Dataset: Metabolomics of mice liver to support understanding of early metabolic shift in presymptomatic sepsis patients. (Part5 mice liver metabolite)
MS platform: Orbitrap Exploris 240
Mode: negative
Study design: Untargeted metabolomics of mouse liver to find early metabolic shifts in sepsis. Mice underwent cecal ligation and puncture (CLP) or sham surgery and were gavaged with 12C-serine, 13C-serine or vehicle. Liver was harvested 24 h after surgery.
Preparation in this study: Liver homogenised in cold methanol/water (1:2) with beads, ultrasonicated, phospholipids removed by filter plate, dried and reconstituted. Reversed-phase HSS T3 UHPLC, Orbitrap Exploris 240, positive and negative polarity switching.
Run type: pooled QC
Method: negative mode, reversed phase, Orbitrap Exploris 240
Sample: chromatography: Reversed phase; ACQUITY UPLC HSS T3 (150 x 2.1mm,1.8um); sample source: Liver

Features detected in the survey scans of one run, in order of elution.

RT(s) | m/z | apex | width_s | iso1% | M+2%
649 | 557.336 | 5.0e4 | 4 | - | -
650 | 256.867 | 3.8e4 | 151 | - | -
650 | 192.890 | 3.8e4 | 40 | - | -
650 | 744.785 | 3.5e4 | 12 | - | -
650 | 87.925 | 4.0e4 | 30 | - | -
650 | 141.868 | 3.5e4 | 14 | - | -
651 | 189.889 | 4.3e4 | 5 | - | -
652 | 530.792 | 3.5e4 | 37 | - | -
653 | 348.839 | 3.6e4 | 20 | - | -
654 | 158.939 | 3.8e4 | 92 | - | -
654 | 164.895 | 3.7e4 | 36 | - | -
655 | 601.363 | 3.7e4 | 3 | - | -
658 | 535.807 | 3.5e4 | 12 | - | -
658 | 219.950 | 7.6e4 | 6 | - | -
661 | 209.919 | 4.1e4 | 15 | - | -
661 | 159.887 | 3.6e4 | 14 | - | -
661 | 119.033 | 3.5e4 | 8 | - | -
662 | 271.228 | 3.6e4 | 3 | - | -
663 | 186.888 | 4.6e4 | 21 | - | -
664 | 474.781 | 4.3e4 | 154 | - | -
665 | 102.934 | 7.3e4 | 24 | - | -
665 | 566.346 | 4.6e4 | 4 | - | -
665 | 325.906 | 3.9e4 | 36 | - | -
666 | 223.902 | 1.1e5 | 14 | - | -
666 | 134.895 | 9.0e4 | 7 | - | -
666 | 121.905 | 8.7e4 | 5 | - | -
666 | 171.947 | 4.4e4 | 49 | - | -
666 | 127.942 | 4.2e4 | 25 | - | -
667 | 219.951 | 9.0e4 | 15 | - | -
667 | 617.767 | 4.4e4 | 22 | - | -
667 | 223.951 | 3.8e4 | 29 | - | -
667 | 556.720 | 3.6e4 | 67 | - | -
668 | 159.008 | 3.6e4 | 12 | - | -
668 | 102.934 | 7.1e4 | 10 | - | -
668 | 175.961 | 4.8e4 | 22 | - | -
668 | 309.857 | 4.6e4 | 44 | - | -
668 | 212.921 | 4.3e4 | 20 | - | -
668 | 228.897 | 4.0e4 | 9 | - | -
670 | 274.960 | 4.3e4 | 69 | - | -
671 | 517.779 | 3.7e4 | 5 | - | -
